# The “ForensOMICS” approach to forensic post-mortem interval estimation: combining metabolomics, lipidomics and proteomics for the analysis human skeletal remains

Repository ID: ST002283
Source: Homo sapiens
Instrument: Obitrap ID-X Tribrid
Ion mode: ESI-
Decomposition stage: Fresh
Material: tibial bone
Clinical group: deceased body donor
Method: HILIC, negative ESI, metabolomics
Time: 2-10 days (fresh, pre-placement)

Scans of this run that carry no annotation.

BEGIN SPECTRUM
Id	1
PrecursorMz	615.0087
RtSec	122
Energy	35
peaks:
104.9987  999
110.8895  30
179.8628  30
192.1093  33
213.9773  28
302.6844  30
305.2139  64
319.2294  100
320.2338  46
500.6026  31
END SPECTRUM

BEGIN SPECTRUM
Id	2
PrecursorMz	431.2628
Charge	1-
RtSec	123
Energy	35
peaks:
66.0015  334
123.9551  307
123.9627  297
128.1093  309
134.1781  278
142.1253  318
264.1027  270
273.2080  305
282.9928  363
293.2105  432
305.2142  999
317.9246  322
363.1725  455
END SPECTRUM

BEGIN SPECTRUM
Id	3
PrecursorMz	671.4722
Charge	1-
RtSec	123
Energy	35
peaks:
158.9754  60
172.1910  52
183.0109  49
187.0973  58
245.9646  53
305.1242  52
305.2144  148
319.2297  153
339.1771  95
339.1982  999
621.9564  58
END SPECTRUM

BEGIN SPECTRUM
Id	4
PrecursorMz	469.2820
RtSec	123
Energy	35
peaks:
112.9848  308
189.8612  61
211.0451  64
248.9592  156
307.0094  63
315.0613  67
333.0714  248
339.1984  199
344.2193  65
346.7320  61
469.2823  999
END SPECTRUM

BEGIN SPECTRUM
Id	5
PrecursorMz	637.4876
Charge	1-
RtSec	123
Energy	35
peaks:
79.9568  81
84.9053  52
305.1841  49
305.2140  676
306.2172  242
307.2105  173
314.2940  48
319.2080  55
319.2295  999
339.1983  59
435.1720  53
446.1137  54
END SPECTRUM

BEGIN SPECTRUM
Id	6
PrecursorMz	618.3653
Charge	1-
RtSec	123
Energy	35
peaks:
79.9567  62
305.2142  47
319.2072  26
319.2295  999
319.2515  21
320.2328  24
481.2986  27
482.2964  52
572.3472  42
END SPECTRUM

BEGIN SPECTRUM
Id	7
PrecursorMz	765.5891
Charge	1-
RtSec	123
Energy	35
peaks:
305.2151  30
319.2068  31
319.2291  999
END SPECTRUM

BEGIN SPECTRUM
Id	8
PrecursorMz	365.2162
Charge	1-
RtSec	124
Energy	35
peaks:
61.9529  281
99.9104  243
137.1818  245
207.9228  250
241.8340  230
248.0290  307
250.1500  237
282.2216  251
297.2420  771
319.2282  999
357.3170  241
END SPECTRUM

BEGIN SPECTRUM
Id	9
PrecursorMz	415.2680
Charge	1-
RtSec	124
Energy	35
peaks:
114.9852  332
117.9585  328
127.9388  308
319.2288  999
397.3869  388
END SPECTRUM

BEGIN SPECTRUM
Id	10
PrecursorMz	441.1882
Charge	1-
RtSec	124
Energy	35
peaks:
79.9568  35
174.9550  20
305.2140  999
373.2010  186
END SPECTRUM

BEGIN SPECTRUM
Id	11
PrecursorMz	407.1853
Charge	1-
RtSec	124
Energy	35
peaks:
80.8835  24
183.0108  29
186.9284  59
209.7952  24
249.9696  23
254.9149  42
265.8806  27
271.2269  26
274.0172  25
334.9427  23
339.1743  37
339.1980  999
END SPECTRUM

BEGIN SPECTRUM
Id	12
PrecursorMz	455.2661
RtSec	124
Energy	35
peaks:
79.9568  23
152.1166  20
184.0399  21
280.2550  21
319.2294  999
387.2167  150
391.2323  231
409.2424  206
455.2666  174
END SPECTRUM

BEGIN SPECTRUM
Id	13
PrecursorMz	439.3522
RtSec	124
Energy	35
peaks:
96.9597  532
108.0117  246
145.8837  242
192.1716  217
238.0431  210
319.2294  999
375.3758  233
384.7449  225
388.9930  253
END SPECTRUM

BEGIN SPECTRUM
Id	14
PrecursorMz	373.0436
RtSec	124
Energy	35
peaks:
79.9567  107
305.2139  999
END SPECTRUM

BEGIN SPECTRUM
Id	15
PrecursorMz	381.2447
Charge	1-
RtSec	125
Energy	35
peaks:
92.1062  68
96.9594  170
97.0895  66
115.9012  59
125.9279  58
143.0832  67
176.8997  70
204.8589  62
365.1720  74
373.3737  63
381.2454  999
END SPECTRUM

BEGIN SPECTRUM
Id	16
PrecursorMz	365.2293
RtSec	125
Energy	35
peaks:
110.3913  166
168.3717  158
173.4024  999
173.4118  439
297.2417  709
305.2132  231
307.6064  165
319.2297  273
END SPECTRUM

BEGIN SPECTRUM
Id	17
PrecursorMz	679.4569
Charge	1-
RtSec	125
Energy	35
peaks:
97.9384  62
103.9230  68
107.1399  57
108.0233  66
117.1312  76
158.8111  68
251.2348  64
265.9185  61
305.2137  373
319.2295  999
339.1986  106
345.1439  58
593.3755  64
END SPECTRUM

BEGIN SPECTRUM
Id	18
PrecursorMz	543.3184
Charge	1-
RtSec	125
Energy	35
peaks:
123.9110  212
133.9894  178
186.9286  224
211.0636  178
254.9154  186
322.9034  232
339.1982  580
407.1823  231
543.3199  999
END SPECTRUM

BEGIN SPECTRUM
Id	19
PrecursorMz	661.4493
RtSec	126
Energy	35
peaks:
112.9851  165
205.2435  122
305.2141  411
319.2297  999
321.2084  236
601.4489  155
615.3929  218
661.4509  469
END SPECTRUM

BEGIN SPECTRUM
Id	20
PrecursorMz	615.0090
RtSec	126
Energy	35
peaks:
97.9392  45
104.9987  999
120.0945  38
154.9331  39
178.9745  41
226.1865  41
243.1197  36
305.2139  41
523.2396  36
530.6877  38
601.3624  40
END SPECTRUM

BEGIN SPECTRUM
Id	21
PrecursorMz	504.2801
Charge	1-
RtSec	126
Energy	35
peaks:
79.9568  30
319.2074  25
319.2295  999
319.2515  30
END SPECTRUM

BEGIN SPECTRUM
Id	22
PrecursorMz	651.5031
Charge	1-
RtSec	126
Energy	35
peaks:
79.9568  45
319.2295  999
END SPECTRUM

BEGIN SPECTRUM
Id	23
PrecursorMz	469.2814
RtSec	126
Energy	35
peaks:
78.9768  82
82.9312  91
90.9555  86
92.9511  103
96.9594  86
112.9849  395
159.8200  87
248.9592  167
275.0679  87
333.0715  248
333.2466  90
423.1212  184
451.2458  104
453.0110  80
469.2817  999
END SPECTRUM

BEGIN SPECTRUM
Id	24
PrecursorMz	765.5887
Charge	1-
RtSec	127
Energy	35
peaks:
319.2073  37
319.2289  999
336.0812  22
549.1900  25
719.3815  32
END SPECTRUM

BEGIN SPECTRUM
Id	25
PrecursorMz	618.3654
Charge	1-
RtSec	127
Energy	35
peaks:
79.9567  58
314.7080  21
319.2078  29
319.2295  999
425.9850  22
433.5193  20
480.2954  34
482.2959  67
489.7349  21
572.3465  63
END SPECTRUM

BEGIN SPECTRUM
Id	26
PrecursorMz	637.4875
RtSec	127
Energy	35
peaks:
171.7987  28
173.0347  24
305.2139  999
319.2294  29
327.0748  23
327.2048  23
405.7975  25
END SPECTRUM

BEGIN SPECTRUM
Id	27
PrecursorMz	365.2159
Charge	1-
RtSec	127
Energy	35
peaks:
138.1634  180
138.8892  170
297.2418  999
342.3609  181
END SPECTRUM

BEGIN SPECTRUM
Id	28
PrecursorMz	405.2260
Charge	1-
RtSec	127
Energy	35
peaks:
134.0798  58
233.0378  59
313.2551  68
331.2658  999
348.8807  83
362.7041  65
400.4357  69
END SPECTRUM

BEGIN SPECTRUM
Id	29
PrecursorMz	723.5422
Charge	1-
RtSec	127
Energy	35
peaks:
98.9470  36
117.8889  34
182.2315  35
228.7952  41
313.0835  37
319.2317  999
368.2020  32
601.9174  35
630.1142  36
END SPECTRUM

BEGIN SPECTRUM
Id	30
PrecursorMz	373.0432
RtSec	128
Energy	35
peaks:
79.9568  72
91.0214  129
183.2065  30
250.0563  28
251.8372  35
281.9162  28
282.9932  50
305.2137  999
357.0116  56
358.9922  39
END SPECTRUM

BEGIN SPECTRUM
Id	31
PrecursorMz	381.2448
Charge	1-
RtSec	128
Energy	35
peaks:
244.8870  123
253.0897  111
257.8933  117
381.2449  999
END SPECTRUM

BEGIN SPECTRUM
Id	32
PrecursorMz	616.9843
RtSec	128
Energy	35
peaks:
84.9901  234
394.9471  90
409.0757  102
462.2834  115
479.4999  91
480.2951  999
481.2975  387
540.8965  110
554.3137  129
570.3450  652
571.3459  222
END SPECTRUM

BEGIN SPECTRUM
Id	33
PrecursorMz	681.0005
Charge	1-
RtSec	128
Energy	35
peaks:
84.9899  999
88.9207  49
115.9699  48
170.9898  339
262.9245  49
319.2285  162
320.2323  135
334.7327  49
386.6762  44
582.6429  55
END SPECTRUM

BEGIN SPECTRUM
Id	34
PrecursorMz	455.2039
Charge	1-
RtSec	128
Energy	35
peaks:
79.9569  63
90.9769  25
184.8036  29
185.1910  33
205.9907  26
208.0719  29
302.2467  27
314.8672  33
319.2296  999
387.2167  171
391.2326  377
409.2430  332
END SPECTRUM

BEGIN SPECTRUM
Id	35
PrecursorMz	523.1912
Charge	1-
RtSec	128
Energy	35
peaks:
112.9850  70
152.9950  77
182.8380  32
264.0914  38
319.2294  999
324.6642  39
330.9389  37
351.9352  37
376.6851  37
387.2169  245
436.3401  37
450.1206  41
END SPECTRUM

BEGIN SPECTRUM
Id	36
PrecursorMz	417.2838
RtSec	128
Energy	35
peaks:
93.8986  321
96.9594  999
123.9475  363
281.2468  579
319.2295  935
END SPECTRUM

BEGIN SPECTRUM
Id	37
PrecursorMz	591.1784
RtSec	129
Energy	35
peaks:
88.8709  70
112.9850  103
149.9789  76
319.2295  999
341.3535  67
352.7763  68
387.2169  369
455.2028  72
END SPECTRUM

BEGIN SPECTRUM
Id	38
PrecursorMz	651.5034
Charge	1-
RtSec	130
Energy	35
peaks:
79.9568  33
319.2296  999
319.2519  24
594.4031  49
END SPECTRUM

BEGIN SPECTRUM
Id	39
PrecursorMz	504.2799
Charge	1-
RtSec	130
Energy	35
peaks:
79.9567  42
231.2655  24
319.2296  999
496.7545  26
END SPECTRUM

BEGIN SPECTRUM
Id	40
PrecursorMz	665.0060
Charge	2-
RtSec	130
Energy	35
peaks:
147.2888  153
147.2988  219
147.3075  504
147.3183  436
147.3274  204
147.3458  133
150.4678  120
173.0059  136
173.4039  999
236.6668  149
278.3013  132
319.2292  289
508.3159  155
560.5145  165
581.7211  160
752.4145  159
899.5862  153
956.4838  167
END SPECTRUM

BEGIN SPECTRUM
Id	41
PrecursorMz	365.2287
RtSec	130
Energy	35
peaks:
96.9595  306
105.0536  231
297.2411  649
331.0200  239
334.0705  255
365.2341  999
END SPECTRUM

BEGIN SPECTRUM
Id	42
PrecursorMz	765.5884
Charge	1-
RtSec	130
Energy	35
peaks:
123.9545  27
170.9209  30
172.9468  28
319.2293  999
467.8338  41
677.1907  48
682.5379  46
END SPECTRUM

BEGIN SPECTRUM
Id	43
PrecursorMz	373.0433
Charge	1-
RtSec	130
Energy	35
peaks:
77.8784  175
82.0888  143
91.0214  529
94.0116  150
95.0357  141
123.9725  163
195.1564  149
208.9754  207
225.0063  579
305.2140  578
323.8123  143
325.3409  143
357.0118  999
358.9918  238
373.0433  227
END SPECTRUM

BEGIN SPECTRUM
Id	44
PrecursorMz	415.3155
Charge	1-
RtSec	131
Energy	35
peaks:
76.5353  119
88.2615  145
89.7013  121
95.3425  115
104.9549  145
173.4055  999
184.6444  136
308.6162  126
311.3050  163
398.7433  133
END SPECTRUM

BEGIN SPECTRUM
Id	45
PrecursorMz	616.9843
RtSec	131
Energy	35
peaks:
84.9901  453
113.0518  73
127.9607  80
136.0448  85
316.9012  80
359.7629  83
462.2846  124
480.2952  999
481.2987  258
555.3141  99
570.3458  620
570.4797  91
571.3480  245
590.2824  85
END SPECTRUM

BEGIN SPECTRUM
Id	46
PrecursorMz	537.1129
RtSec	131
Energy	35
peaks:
90.0161  111
91.0214  118
91.9100  99
97.9988  107
112.0104  93
112.9848  527
123.9481  101
154.9332  98
223.0271  999
239.0582  240
248.9593  233
297.0462  96
316.9454  120
341.1115  97
341.9362  92
359.0978  157
491.1922  143
END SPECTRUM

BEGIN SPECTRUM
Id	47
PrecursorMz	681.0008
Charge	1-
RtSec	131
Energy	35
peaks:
84.9900  999
170.9900  292
189.7931  42
319.2289  83
555.6276  52
590.8141  43
602.4978  42
END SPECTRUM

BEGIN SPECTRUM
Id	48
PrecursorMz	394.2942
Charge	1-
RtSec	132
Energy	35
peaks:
97.1260  801
180.8031  825
223.8776  746
258.9109  932
299.7563  999
321.1169  871
387.3393  859
END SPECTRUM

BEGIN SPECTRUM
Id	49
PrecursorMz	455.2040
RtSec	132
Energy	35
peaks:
79.9567  49
85.8898  39
133.0419  49
319.2294  999
387.2168  243
391.2324  602
397.7637  54
409.2427  535
END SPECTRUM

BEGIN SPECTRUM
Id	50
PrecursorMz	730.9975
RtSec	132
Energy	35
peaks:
92.8647  125
92.9492  112
123.8485  121
123.9220  158
134.9876  999
158.9754  156
201.8029  142
217.1196  145
275.2317  124
330.3611  120
334.4072  138
428.1467  126
433.3792  119
462.2875  355
552.3388  348
594.3828  232
683.5468  126
684.4344  365
END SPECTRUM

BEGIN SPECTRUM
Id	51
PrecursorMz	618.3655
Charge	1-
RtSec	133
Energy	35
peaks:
79.9568  94
88.9186  73
106.0592  77
168.1978  82
319.2294  999
415.8152  72
482.2957  220
514.2446  89
572.3461  362
END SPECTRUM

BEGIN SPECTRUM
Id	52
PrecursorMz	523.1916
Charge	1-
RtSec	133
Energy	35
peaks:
112.9209  88
112.9849  132
114.8624  97
177.1730  96
179.1776  79
270.2831  90
281.7803  113
282.9942  171
319.2296  999
387.2167  279
423.8323  122
439.7886  104
469.2077  89
END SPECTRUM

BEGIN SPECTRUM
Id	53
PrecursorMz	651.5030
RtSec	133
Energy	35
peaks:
89.0787  36
107.8714  41
112.9849  96
174.9554  44
221.1533  71
287.8618  36
319.2295  999
330.0828  42
446.6901  36
594.4012  137
629.4349  39
END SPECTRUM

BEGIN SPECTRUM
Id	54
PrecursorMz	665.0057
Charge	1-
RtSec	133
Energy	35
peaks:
84.9901  999
87.0082  927
131.9538  834
148.0759  874
304.8387  891
417.8068  927
552.6762  970
END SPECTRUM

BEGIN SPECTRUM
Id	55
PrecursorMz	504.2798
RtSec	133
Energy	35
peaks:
82.9554  51
88.9741  47
105.9730  52
132.9064  52
214.0721  51
254.9071  59
279.2308  104
289.3549  55
319.2295  999
END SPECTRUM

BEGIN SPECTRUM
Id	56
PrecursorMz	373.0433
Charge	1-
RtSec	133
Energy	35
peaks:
91.0214  814
146.9603  461
188.7796  413
225.0065  785
282.9932  999
301.0034  462
357.0118  657
358.9923  444
END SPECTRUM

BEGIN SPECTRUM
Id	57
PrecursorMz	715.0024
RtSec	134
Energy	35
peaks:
108.0622  635
123.9634  960
134.9874  999
235.8534  689
237.0688  702
263.8304  683
274.0531  739
388.0230  696
402.7603  777
578.9184  720
697.0042  700
END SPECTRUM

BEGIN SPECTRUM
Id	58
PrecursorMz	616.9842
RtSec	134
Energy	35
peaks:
84.9900  118
196.8702  90
288.0228  130
345.0782  91
375.2377  124
462.2838  150
480.2955  999
481.2980  421
570.3441  400
571.3462  187
END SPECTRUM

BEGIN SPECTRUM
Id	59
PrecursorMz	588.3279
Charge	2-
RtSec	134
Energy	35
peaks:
147.2965  143
147.3053  293
147.3156  359
147.3245  154
173.4049  705
182.3124  90
200.3754  103
211.1554  91
213.8461  90
239.0417  95
303.2315  669
402.7394  105
528.3069  999
541.4834  96
651.3677  105
664.0113  102
956.5007  114
1174.7932  120
END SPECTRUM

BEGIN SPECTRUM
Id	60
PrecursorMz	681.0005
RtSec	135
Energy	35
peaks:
84.9875  139
84.9900  999
123.9287  178
170.9901  257
362.3397  167
550.5961  172
615.4271  167
638.4981  175
640.1217  197
END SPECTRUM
